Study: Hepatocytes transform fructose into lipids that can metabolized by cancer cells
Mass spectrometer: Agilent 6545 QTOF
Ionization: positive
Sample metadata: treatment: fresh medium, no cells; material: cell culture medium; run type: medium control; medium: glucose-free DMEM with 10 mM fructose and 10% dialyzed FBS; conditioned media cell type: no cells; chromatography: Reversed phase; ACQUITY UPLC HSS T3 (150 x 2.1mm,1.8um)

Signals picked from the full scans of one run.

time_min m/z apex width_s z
12.71 792.8 5.6e2 11 -
12.71 632.8 4.3e2 8 -
12.71 550.9 3.9e2 7 -
12.71 304.9 3.0e2 4 -
12.72 434.8 4.9e2 31 -
12.72 266.2 3.7e2 4 -
12.74 649.7 3.4e2 3 -
12.76 593.6 4.7e2 16 -
12.77 377.3 3.8e2 11 -
12.80 362.3 6.3e2 9 -
12.81 617.6 3.6e2 5 -
12.82 536.4 5.7e2 5 -
12.82 836.8 3.8e2 14 -
12.82 167.1 3.2e2 3 -
12.82 672.4 3.2e2 2 -
12.85 177.2 4.2e2 4 -
12.86 456.8 3.0e2 4 -
12.88 484.4 3.4e2 7 -
12.93 936.6 2.6e2 3 -
12.96 682.8 5.4e2 148 -
12.96 528.4 4.3e2 98 -
12.97 632.8 2.7e2 5 -
12.99 716.4 4.7e2 67 -
12.99 704.5 3.4e2 17 -
13.01 236.9 3.5e2 9 -
13.01 508.5 3.5e2 5 -
13.05 796.6 3.0e2 8 -
13.06 704.2 3.5e2 2 -
13.06 304.3 3.3e2 4 -
13.07 729.2 4.5e2 5 -
13.09 748.5 2.8e2 3 -
13.10 804.5 4.5e2 158 -
13.10 858.7 3.2e2 10 -
13.10 836.8 3.0e2 12 -
13.19 170.2 4.6e2 6 -
13.19 198.2 4.5e2 4 -
13.19 156.1 3.0e2 5 -
13.20 212.2 4.4e2 4 -
13.22 226.2 3.6e2 5 -
13.22 880.7 3.5e2 6 -
13.24 484.4 4.0e2 35 -
13.24 796.6 3.9e2 13 -
13.25 704.5 3.1e2 5 -
13.29 726.5 5.2e2 5 -
13.30 434.8 3.5e2 20 -
13.30 507.4 4.5e2 5 -
13.30 669.4 4.4e2 5 -
13.31 625.4 5.0e2 5 -
13.31 420.3 3.8e2 5 -
13.33 820.5 3.1e2 3 -
13.34 456.8 4.9e2 38 -
13.36 318.3 4.6e2 7 -
13.37 224.9 4.8e2 10 -
13.39 744.5 2.8e2 3 -
13.40 520.4 4.3e2 22 -
13.41 848.5 4.6e2 83 -
13.41 442.3 3.3e2 6 -
13.46 880.7 2.6e2 3 -
13.49 836.8 2.9e2 8 -
13.53 572.4 5.0e2 153 -
13.54 708.6 3.1e2 3 -
13.55 752.6 4.1e2 27 -
13.55 672.4 2.6e2 3 -
13.57 374.9 3.2e2 5 -
13.58 484.8 2.4e2 4 -
13.59 442.3 4.7e2 7 -
13.61 814.8 3.7e2 8 -
13.61 704.5 3.6e2 17 -
13.61 836.8 3.4e2 4 -
13.63 304.3 5.7e2 6 -
13.67 484.8 2.8e2 3 -
13.68 484.4 3.5e2 9 -
13.68 792.8 3.1e2 11 -
13.73 579.5 5.1e2 6 -
13.73 434.8 2.9e2 13 -
13.74 708.6 3.9e2 16 -
13.74 520.4 2.7e2 3 -
13.82 484.4 4.8e2 6 -
13.83 236.9 3.5e2 3 -
13.83 163.0 2.9e2 4 -
13.83 892.5 3.9e2 25 -
13.84 456.8 4.4e2 3 -
13.84 440.4 2.5e2 5 -
13.86 434.8 3.5e2 3 -
13.87 352.4 4.0e2 4 -
13.87 214.9 2.6e2 3 -
13.97 572.9 4.1e2 25 -
13.97 704.5 2.5e2 3 -
13.98 339.3 3.6e2 3 -
13.98 304.3 3.4e2 6 -
14.00 440.4 2.9e2 4 -
14.01 892.5 4.2e2 15 -
14.02 304.3 6.1e2 6 -
14.02 236.9 3.5e2 32 -
14.03 908.6 2.3e2 2 -
14.07 672.4 4.1e2 5 -
14.07 456.8 3.5e2 24 -
14.08 484.8 2.9e2 4 -
14.10 908.6 3.0e2 5 -
14.12 936.6 2.9e2 3 -
